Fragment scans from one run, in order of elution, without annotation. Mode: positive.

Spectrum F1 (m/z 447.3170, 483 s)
149.063 / 206
176.969 / 189
199.098 / 180
245.140 / 191
251.187 / 999
260.187 / 245
442.231 / 219

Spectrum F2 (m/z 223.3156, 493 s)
155.108 / 999
176.969 / 955

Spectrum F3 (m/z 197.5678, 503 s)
161.097 / 429
162.100 / 58
167.071 / 68
176.970 / 56
179.108 / 999
180.111 / 127

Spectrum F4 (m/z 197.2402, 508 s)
151.113 / 34
161.097 / 430
162.100 / 45
176.970 / 21
179.108 / 999
180.111 / 111

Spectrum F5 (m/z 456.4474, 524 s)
176.970 / 21
203.129 / 27
228.124 / 23
259.156 / 999
260.159 / 131
277.166 / 201
278.170 / 28
421.209 / 45

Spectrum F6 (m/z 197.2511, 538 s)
151.113 / 23
161.097 / 289
162.100 / 36
179.108 / 999
180.111 / 109

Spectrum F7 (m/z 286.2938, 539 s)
151.113 / 40
154.124 / 90
161.097 / 119
162.100 / 82
172.134 / 999
173.138 / 87
176.969 / 43
179.108 / 657
180.111 / 62
197.118 / 66
227.129 / 47
257.138 / 65
267.122 / 70

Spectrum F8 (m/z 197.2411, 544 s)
151.113 / 125
154.112 / 270
161.097 / 368
176.969 / 77
179.108 / 999
180.111 / 105

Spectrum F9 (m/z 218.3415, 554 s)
176.969 / 662
183.103 / 689
197.118 / 999

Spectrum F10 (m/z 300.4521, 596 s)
176.970 / 118
186.150 / 999
187.134 / 116
233.211 / 107

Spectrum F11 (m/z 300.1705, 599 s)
154.124 / 39
171.103 / 83
176.970 / 32
181.123 / 37
186.150 / 999
187.153 / 90
197.118 / 26
206.192 / 107
211.095 / 77
232.207 / 76

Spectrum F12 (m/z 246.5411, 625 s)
167.071 / 999
176.970 / 843

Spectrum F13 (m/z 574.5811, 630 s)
155.108 / 85
176.970 / 51
313.276 / 441
314.279 / 86
331.286 / 999
332.289 / 241
539.292 / 237
540.295 / 80

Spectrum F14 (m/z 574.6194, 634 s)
176.969 / 62
219.103 / 82
220.207 / 490
224.130 / 70
257.249 / 68
277.218 / 87
295.229 / 119
313.276 / 442
314.279 / 69
331.286 / 999
332.290 / 215
348.277 / 339
381.227 / 69
539.291 / 262
540.295 / 79
557.303 / 61

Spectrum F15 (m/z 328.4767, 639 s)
175.053 / 52
176.969 / 48
186.150 / 999
187.153 / 119
200.166 / 60
234.223 / 49
237.072 / 84
254.098 / 83
257.057 / 120
273.171 / 87
279.161 / 53
291.197 / 59
295.192 / 68
313.276 / 65
323.224 / 116

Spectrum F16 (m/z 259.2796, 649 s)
163.113 / 218
176.969 / 44
181.123 / 105
185.118 / 76
191.108 / 68
209.119 / 85
209.155 / 999
210.158 / 99
225.113 / 43
227.129 / 386
227.166 / 68
228.133 / 67
230.176 / 35
245.140 / 679
246.143 / 86
249.148 / 319

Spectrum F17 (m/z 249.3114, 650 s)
176.969 / 522
209.155 / 999
227.129 / 474
227.166 / 591
245.140 / 984

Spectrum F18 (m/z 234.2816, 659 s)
176.969 / 893
223.111 / 999
224.093 / 803
227.129 / 888

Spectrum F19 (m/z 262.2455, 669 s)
176.969 / 374
217.196 / 307
223.134 / 494
235.207 / 999
237.150 / 332

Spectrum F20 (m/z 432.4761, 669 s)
150.872 / 179
176.969 / 116
216.150 / 232
262.255 / 999

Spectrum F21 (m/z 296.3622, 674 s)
196.207 / 999
197.211 / 137
205.124 / 31
210.223 / 34
227.129 / 33
247.155 / 93
269.137 / 44
293.213 / 39

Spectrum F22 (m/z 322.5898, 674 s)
161.156 / 485
176.969 / 474
196.207 / 999

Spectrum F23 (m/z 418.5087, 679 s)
176.969 / 71
187.134 / 165
207.139 / 999
208.143 / 187
209.118 / 112
209.142 / 232
251.202 / 185
283.228 / 218
289.182 / 166
295.228 / 82
296.297 / 414
321.208 / 78
322.312 / 270
388.235 / 97

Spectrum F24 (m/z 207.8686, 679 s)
149.097 / 466
151.076 / 573
156.094 / 213
161.097 / 375
161.133 / 312
165.128 / 572
171.118 / 804
174.105 / 263
176.970 / 141
189.129 / 999
190.132 / 158
191.144 / 168

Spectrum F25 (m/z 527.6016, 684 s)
176.097 / 110
207.139 / 181
209.142 / 76
211.134 / 175
225.150 / 135
257.249 / 89
262.175 / 80
295.229 / 90
311.185 / 114
314.286 / 88
323.224 / 157
325.239 / 428
328.258 / 155
336.328 / 99
348.328 / 184
388.235 / 123
418.284 / 999
522.331 / 204

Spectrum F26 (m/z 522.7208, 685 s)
176.969 / 48
325.239 / 999
326.243 / 200
327.255 / 460
328.258 / 74
343.250 / 96
345.265 / 39
487.293 / 54
489.309 / 50

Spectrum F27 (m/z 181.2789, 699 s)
163.113 / 999
164.116 / 133

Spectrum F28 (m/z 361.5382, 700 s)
155.108 / 80
163.113 / 999
164.115 / 16
164.116 / 129
173.118 / 49
181.123 / 942
182.127 / 294
187.134 / 207
188.137 / 32
195.139 / 49
203.129 / 45
227.166 / 39
259.207 / 18
277.218 / 87
278.221 / 19
291.234 / 27
295.229 / 19
309.244 / 57

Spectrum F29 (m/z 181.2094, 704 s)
153.128 / 66
163.113 / 999
164.116 / 151
171.103 / 87
176.969 / 65

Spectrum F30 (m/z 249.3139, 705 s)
163.113 / 199
176.970 / 46
181.123 / 999
182.127 / 263

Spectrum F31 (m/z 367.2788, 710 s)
163.113 / 77
176.970 / 57
181.123 / 303
251.048 / 999
252.052 / 136
277.218 / 63
293.213 / 50
365.232 / 174

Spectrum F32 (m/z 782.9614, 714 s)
260.851 / 999
261.185 / 468
287.223 / 187
293.213 / 267
295.192 / 231
323.224 / 349
327.255 / 339
343.250 / 306
353.198 / 198
360.277 / 237
388.235 / 768
419.267 / 229

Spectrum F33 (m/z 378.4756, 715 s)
176.969 / 999

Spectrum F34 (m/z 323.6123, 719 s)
161.097 / 71
219.139 / 80
226.124 / 53
237.165 / 45
243.160 / 48
251.202 / 59
255.176 / 87
259.111 / 66
267.197 / 54
273.187 / 999
274.190 / 181
275.202 / 53
277.218 / 103
279.234 / 43
287.223 / 46
291.197 / 165
295.229 / 148
307.229 / 75

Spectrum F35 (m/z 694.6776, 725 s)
165.796 / 80
166.131 / 28
171.800 / 48
259.156 / 365
260.159 / 47
298.349 / 104
313.276 / 356
314.279 / 74
353.271 / 60
495.334 / 266
496.338 / 102
497.386 / 999
498.390 / 327
499.393 / 55
513.345 / 65
515.397 / 543
516.401 / 173
517.404 / 32

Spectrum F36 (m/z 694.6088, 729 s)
165.796 / 82
166.131 / 27
171.800 / 58
172.135 / 18
259.156 / 399
260.159 / 50
313.276 / 404
314.279 / 73
495.334 / 115
496.338 / 45
497.386 / 999
498.390 / 335
499.393 / 53
513.345 / 33
515.397 / 621
515.418 / 18
516.401 / 199
517.404 / 30

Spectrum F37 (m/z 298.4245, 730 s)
149.174 / 74
176.969 / 33
259.156 / 999
260.159 / 139

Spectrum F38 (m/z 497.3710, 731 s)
165.796 / 61
203.129 / 99
223.158 / 59
259.156 / 298
446.315 / 999

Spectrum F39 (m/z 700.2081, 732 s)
174.860 / 118
175.111 / 54
233.146 / 999
233.815 / 72
349.718 / 467
350.220 / 202
497.387 / 86
692.745 / 86
697.530 / 179
698.384 / 86
698.534 / 192

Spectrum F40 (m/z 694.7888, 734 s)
165.796 / 80
166.131 / 26
171.800 / 60
203.129 / 39
217.145 / 71
259.156 / 405
260.159 / 56
298.349 / 26
313.276 / 423
314.279 / 83
495.334 / 34
497.353 / 23
497.386 / 999
498.390 / 324
499.393 / 54
515.397 / 635
516.401 / 205
517.404 / 36

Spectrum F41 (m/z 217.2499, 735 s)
153.092 / 753
165.796 / 353
166.131 / 243
176.969 / 152
185.118 / 270
203.129 / 999

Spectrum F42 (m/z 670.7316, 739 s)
163.061 / 28
237.223 / 22
255.233 / 11
311.260 / 354
312.263 / 68
325.115 / 32
329.271 / 999
330.274 / 205
331.278 / 16
473.314 / 63
474.317 / 19
491.324 / 95
492.328 / 24
497.387 / 11
635.367 / 34
636.371 / 14

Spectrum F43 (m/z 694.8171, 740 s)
165.796 / 80
166.131 / 28
171.800 / 48
259.156 / 345
260.159 / 48
313.276 / 360
314.279 / 65
329.271 / 34
355.286 / 71
497.350 / 135
497.386 / 999
498.354 / 41
498.390 / 332
499.393 / 52
515.397 / 552
516.401 / 180
517.403 / 30
675.360 / 48

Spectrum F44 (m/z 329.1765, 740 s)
165.796 / 808
176.970 / 269
219.212 / 633
237.223 / 434
251.202 / 459
311.260 / 503
312.263 / 728
313.276 / 999
314.279 / 300

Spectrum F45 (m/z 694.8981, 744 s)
165.796 / 80
196.171 / 65
259.156 / 348
285.244 / 128
313.276 / 337
314.279 / 57
345.206 / 71
355.287 / 88
360.240 / 224
402.251 / 124
463.294 / 67
497.350 / 218
497.386 / 999
498.354 / 60
498.390 / 317
499.329 / 76
515.397 / 424
516.401 / 135

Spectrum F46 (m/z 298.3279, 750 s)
149.174 / 439
155.108 / 999
176.970 / 414
249.186 / 464

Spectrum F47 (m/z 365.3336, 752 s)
155.108 / 953
176.969 / 409
203.129 / 948
204.132 / 706
277.218 / 795
303.161 / 356
313.195 / 930
335.187 / 298
363.216 / 999

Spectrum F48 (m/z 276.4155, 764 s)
161.097 / 999
162.100 / 117
163.113 / 66
175.113 / 73
176.969 / 62
177.128 / 129
189.128 / 71
203.108 / 849
204.111 / 122
213.165 / 86
217.160 / 265
220.135 / 277
227.166 / 122
231.176 / 135
234.187 / 841
235.190 / 139
249.150 / 80
259.171 / 211

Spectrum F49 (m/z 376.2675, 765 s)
155.108 / 260
173.118 / 103
177.128 / 80
187.134 / 999
188.137 / 143
195.139 / 98
203.129 / 191
227.166 / 127
241.181 / 127
241.197 / 52
259.207 / 54
277.218 / 328
278.221 / 62
291.234 / 189
297.208 / 49
309.244 / 278
323.260 / 80
327.255 / 110

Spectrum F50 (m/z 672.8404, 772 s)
163.061 / 22
313.276 / 198
314.279 / 36
325.115 / 21
331.286 / 999
332.290 / 213
333.294 / 16
401.292 / 26
457.319 / 20
475.329 / 646
476.333 / 183
477.336 / 30
483.371 / 45
493.340 / 79
494.342 / 20
637.383 / 216
638.387 / 77
639.389 / 17

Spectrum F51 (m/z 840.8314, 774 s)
245.140 / 75
269.213 / 35
298.349 / 67
311.260 / 66
313.276 / 65
337.239 / 29
381.263 / 57
481.355 / 999
482.358 / 298
483.361 / 36
499.366 / 947
500.369 / 280
501.372 / 47
661.420 / 338
662.423 / 135
663.426 / 30
706.441 / 36
823.473 / 33

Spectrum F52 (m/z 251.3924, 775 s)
155.108 / 999
159.118 / 113
176.969 / 146

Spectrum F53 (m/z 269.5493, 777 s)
149.097 / 42
149.133 / 49
151.113 / 24
155.108 / 999
156.111 / 59
159.118 / 52
161.133 / 26
163.113 / 25
173.134 / 43
177.128 / 32
191.181 / 72
205.196 / 93
215.181 / 156
216.184 / 36
223.207 / 90
233.191 / 107
251.202 / 249
252.205 / 58

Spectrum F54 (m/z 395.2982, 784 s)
223.134 / 230
251.048 / 524
267.197 / 479
285.244 / 323
301.239 / 248
307.229 / 493
323.221 / 554
325.239 / 999
342.266 / 512
344.282 / 752
345.285 / 392
351.255 / 270
363.216 / 276
379.248 / 216
381.228 / 218
388.272 / 214
391.217 / 445
393.227 / 499

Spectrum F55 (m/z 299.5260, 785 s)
151.113 / 528
152.116 / 41
155.108 / 33
157.087 / 26
173.118 / 58
203.181 / 73
213.165 / 55
215.181 / 36
221.191 / 59
231.176 / 77
233.191 / 35
249.186 / 946
250.190 / 169
251.202 / 55
267.197 / 999
268.200 / 156
281.213 / 236
282.216 / 42

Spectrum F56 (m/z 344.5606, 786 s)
155.108 / 166
203.129 / 100
221.191 / 103
249.186 / 488
251.202 / 999
252.205 / 135
265.181 / 127
267.197 / 161
275.202 / 104
277.218 / 141
279.197 / 132
279.233 / 104
281.213 / 229
289.218 / 101
297.208 / 328
298.349 / 345
328.265 / 347
329.234 / 88

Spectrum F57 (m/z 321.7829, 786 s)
165.092 / 152
175.113 / 184
203.129 / 122
245.191 / 290
255.176 / 148
271.171 / 182
273.186 / 809
274.190 / 155
289.182 / 194
291.197 / 999
292.200 / 188
298.349 / 139
305.213 / 706
306.216 / 159
319.276 / 131
320.224 / 418
320.260 / 213
320.280 / 120

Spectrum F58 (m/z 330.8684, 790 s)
149.133 / 62
163.149 / 48
219.176 / 44
219.212 / 299
220.215 / 40
237.223 / 169
238.226 / 35
239.238 / 72
251.202 / 189
252.205 / 37
257.249 / 80
311.260 / 298
312.263 / 67
313.276 / 999
314.279 / 180
314.285 / 38
325.115 / 427
326.118 / 36

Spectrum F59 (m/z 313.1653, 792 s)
149.133 / 166
163.149 / 148
176.969 / 169
179.108 / 146
219.212 / 367
237.223 / 369
279.197 / 141
279.233 / 177
311.221 / 999
311.260 / 749

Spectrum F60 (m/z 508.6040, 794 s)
219.212 / 39
237.223 / 158
238.226 / 28
255.233 / 122
256.237 / 20
311.260 / 562
312.263 / 119
329.271 / 999
330.274 / 195
331.278 / 15
473.314 / 43
474.317 / 12

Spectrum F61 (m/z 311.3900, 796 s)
149.133 / 411
165.128 / 280
165.137 / 999
173.134 / 255
176.970 / 245
219.212 / 915
237.223 / 544
238.226 / 531
255.233 / 368
271.229 / 418
277.218 / 770
279.234 / 460

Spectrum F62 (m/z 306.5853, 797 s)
151.097 / 999
161.097 / 57
176.970 / 56
262.218 / 70
273.187 / 183
275.202 / 66
277.218 / 57
291.255 / 308
292.258 / 54
304.302 / 54

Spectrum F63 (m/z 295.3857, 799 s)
149.133 / 244
151.113 / 197
161.133 / 523
163.149 / 189
171.118 / 176
173.134 / 273
175.149 / 198
179.144 / 574
185.134 / 307
199.149 / 189
236.202 / 252
241.197 / 265
247.228 / 347
277.218 / 999
278.221 / 193
279.234 / 207
291.255 / 174
293.211 / 249

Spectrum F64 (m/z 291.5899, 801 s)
151.097 / 999
156.618 / 152
247.228 / 81

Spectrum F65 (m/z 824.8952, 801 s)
160.796 / 86
166.800 / 42
176.970 / 31
220.819 / 77
241.194 / 32
313.237 / 368
314.240 / 138
467.340 / 36
482.387 / 999
483.390 / 283
485.350 / 83
500.397 / 509
501.401 / 137
662.429 / 65
662.451 / 880
662.473 / 55
663.455 / 364
664.457 / 62

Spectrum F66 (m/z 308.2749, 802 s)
151.097 / 999
152.101 / 57
175.149 / 41
176.970 / 30
241.197 / 25
259.207 / 47
275.202 / 51
277.218 / 96
289.218 / 39
291.255 / 368
292.258 / 78
306.208 / 28
306.214 / 28

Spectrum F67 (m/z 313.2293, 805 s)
149.024 / 999
150.028 / 59
151.097 / 25
151.113 / 18
155.108 / 18
157.120 / 19
176.969 / 16
187.134 / 15
205.087 / 47
263.202 / 109
264.206 / 17
267.197 / 26
277.218 / 17
279.234 / 39
281.213 / 111
282.216 / 19
295.229 / 23

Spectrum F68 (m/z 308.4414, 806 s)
149.024 / 899
151.076 / 53
151.097 / 999
152.101 / 63
153.128 / 78
159.118 / 66
165.128 / 69
175.149 / 57
231.212 / 47
241.197 / 53
259.207 / 107
263.202 / 102
275.202 / 85
277.218 / 249
281.213 / 148
291.255 / 219
292.258 / 56

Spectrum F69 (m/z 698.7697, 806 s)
151.097 / 350
163.061 / 53
176.969 / 59
281.213 / 85
314.240 / 196
339.291 / 467
340.295 / 104
357.302 / 999
358.305 / 259
385.214 / 65
501.345 / 83
519.355 / 97

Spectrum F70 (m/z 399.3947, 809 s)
199.074 / 999
200.078 / 63
225.090 / 31
243.101 / 23
291.255 / 18
295.229 / 13
298.349 / 16
299.164 / 687
300.167 / 104
307.229 / 12
321.205 / 12
325.239 / 26
327.255 / 12
335.258 / 18
346.276 / 11
397.178 / 12

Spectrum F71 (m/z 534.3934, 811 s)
176.969 / 52
227.129 / 60
245.228 / 566
246.231 / 104
263.238 / 951
264.242 / 170
265.254 / 61
281.249 / 101
298.349 / 79
309.244 / 58
337.276 / 999
338.279 / 209
355.286 / 623
356.290 / 155
407.281 / 76
497.350 / 276
498.353 / 96
499.330 / 155

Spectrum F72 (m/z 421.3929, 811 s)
176.969 / 260
263.238 / 696
321.146 / 382
337.276 / 999
338.279 / 292
419.243 / 258

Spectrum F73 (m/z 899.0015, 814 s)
179.800 / 74
185.804 / 82
253.218 / 74
269.210 / 93
308.281 / 70
313.237 / 108
313.276 / 71
351.219 / 119
362.256 / 78
385.214 / 185
398.329 / 131
399.253 / 84
539.397 / 845
540.401 / 263
557.408 / 999
558.411 / 314
719.462 / 288
720.465 / 133

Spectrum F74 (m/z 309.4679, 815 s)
151.097 / 999
155.120 / 176
161.133 / 188
165.128 / 209
173.134 / 195
250.218 / 507
259.207 / 183
269.210 / 277
277.218 / 743
279.197 / 281
279.234 / 310
291.255 / 182

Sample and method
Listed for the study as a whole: Synechococcus, environmental samples
Acquired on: solariX
Preparation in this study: Solid-phase extraction of DOM (PPL), LC-MS/MS in positive mode on a solariX instrument.
Study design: Interlaboratory study of marine dissolved organic matter and algae extracts analysed by LC-MS. Samples A (with 5, 15 and 45 M additions or dilutions) and M are run in triplicate alongside a blank and a QC.
Material: marine dissolved organic matter extract
Method: positive mode MS2, solariX
Title: DOM Interlab-LCMS 2021- Lab 023
